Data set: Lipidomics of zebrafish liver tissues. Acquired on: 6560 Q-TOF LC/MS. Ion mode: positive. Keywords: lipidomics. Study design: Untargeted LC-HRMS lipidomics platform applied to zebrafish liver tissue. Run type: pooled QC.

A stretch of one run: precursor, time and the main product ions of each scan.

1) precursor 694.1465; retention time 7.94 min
# MZ,Intensity
371.359,40
694.143,1000

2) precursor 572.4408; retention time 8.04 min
# MZ,Intensity
89.059,1000
133.086,333
309.193,113
371.225,108
415.248,137
555.401,267
556.419,88
572.441,778

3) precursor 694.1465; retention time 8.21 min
# MZ,Intensity
179.118,97
694.139,1000

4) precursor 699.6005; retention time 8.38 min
# MZ,Intensity
71.085,109
83.083,286
105.000,1000
426.331,77
445.120,47
586.374,220
699.603,138

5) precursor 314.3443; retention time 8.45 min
# MZ,Intensity
62.060,45
314.341,1000

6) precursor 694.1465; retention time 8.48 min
# MZ,Intensity
199.967,46
573.537,123
694.143,1000

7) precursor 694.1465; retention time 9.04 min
# MZ,Intensity
165.090,123
183.095,82
253.289,55
423.278,59
600.100,58
677.327,48
694.141,1000

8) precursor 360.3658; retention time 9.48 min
# MZ,Intensity
91.054,434
268.302,247
269.301,28
360.365,1000

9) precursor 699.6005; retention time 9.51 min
# MZ,Intensity
71.086,79
83.006,86
85.101,131
89.005,87
105.001,39
107.014,31
253.284,38
269.289,47
357.285,72
413.312,37
429.299,96
681.588,56
682.588,60
699.592,1000

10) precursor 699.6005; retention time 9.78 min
# MZ,Intensity
71.086,771
73.027,221
85.103,105
97.099,311
105.000,1000
111.118,568
123.008,79
143.015,357
195.209,65
260.169,69
412.270,108
429.299,299
430.292,99
699.600,196

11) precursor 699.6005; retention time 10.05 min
# MZ,Intensity
61.013,234
77.004,292
85.101,590
95.086,227
97.100,168
105.000,1000
107.016,365
123.010,173
143.015,335
255.161,247
314.328,254
357.282,201
413.294,291
429.306,592

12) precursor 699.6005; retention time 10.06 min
# MZ,Intensity
69.069,38
83.084,47
85.100,64
89.004,58
97.103,71
99.118,46
117.090,71
123.010,89
177.018,88
373.164,66
429.305,154
430.310,201
493.352,45
699.597,1000

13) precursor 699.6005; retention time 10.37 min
# MZ,Intensity
71.085,78
77.005,173
89.006,198
105.000,1000
106.003,49
178.064,42
209.112,40
269.286,91
375.289,40
415.841,52
429.303,121

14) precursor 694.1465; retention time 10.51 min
# MZ,Intensity
484.916,15
530.323,44
576.115,66
601.101,210
694.143,1000

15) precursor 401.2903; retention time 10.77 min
# MZ,Intensity
97.028,102
401.286,1000

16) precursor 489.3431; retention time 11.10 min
# MZ,Intensity
203.054,32
489.340,1000

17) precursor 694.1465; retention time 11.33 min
# MZ,Intensity
600.102,119
694.141,1000

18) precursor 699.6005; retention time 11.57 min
# MZ,Intensity
71.083,94
84.089,142
86.988,112
104.999,489
127.151,277
209.223,93
253.218,77
357.281,99
375.289,188
411.290,145
429.302,204
551.536,85
681.587,78
699.595,1000

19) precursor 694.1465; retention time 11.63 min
# MZ,Intensity
159.140,62
600.099,131
694.142,1000

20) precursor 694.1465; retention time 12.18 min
# MZ,Intensity
600.094,59
694.140,1000

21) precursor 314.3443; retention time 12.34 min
# MZ,Intensity
62.060,160
90.054,89
272.257,198
272.786,42
314.344,1000

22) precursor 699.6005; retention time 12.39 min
# MZ,Intensity
69.071,193
104.999,307
107.014,63
375.289,129
640.589,83
681.595,54
699.594,1000

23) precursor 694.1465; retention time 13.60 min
# MZ,Intensity
100.112,49
175.132,172
507.056,99
576.286,36
694.139,1000

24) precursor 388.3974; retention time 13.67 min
# MZ,Intensity
91.055,519
296.332,386
297.335,29
388.395,1000

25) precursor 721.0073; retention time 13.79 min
# MZ,Intensity
104.992,66
186.994,114
228.983,1000
229.987,89
268.998,521
270.003,189
392.989,566
393.990,95
397.274,60
433.002,141
434.004,71
474.995,338
515.006,113
556.990,86

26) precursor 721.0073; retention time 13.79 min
# MZ,Intensity
64.977,112
186.996,134
228.983,617
268.997,519
270.001,163
392.990,819
433.003,292
434.008,297
474.991,539
515.009,406
556.996,1000
597.008,88
638.998,318
679.006,137

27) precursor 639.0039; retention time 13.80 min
# MZ,Intensity
64.978,81
104.992,149
186.995,96
188.000,45
228.983,1000
229.984,48
268.998,468
269.999,32
310.988,96
351.003,40
392.990,194
432.998,51
474.990,33
516.007,37

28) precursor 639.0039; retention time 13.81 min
# MZ,Intensity
64.977,89
228.984,481
268.998,473
310.984,88
337.722,75
392.990,1000
393.987,72
433.001,123
434.005,128
474.994,471
514.997,76
517.981,45
556.993,212
638.998,47
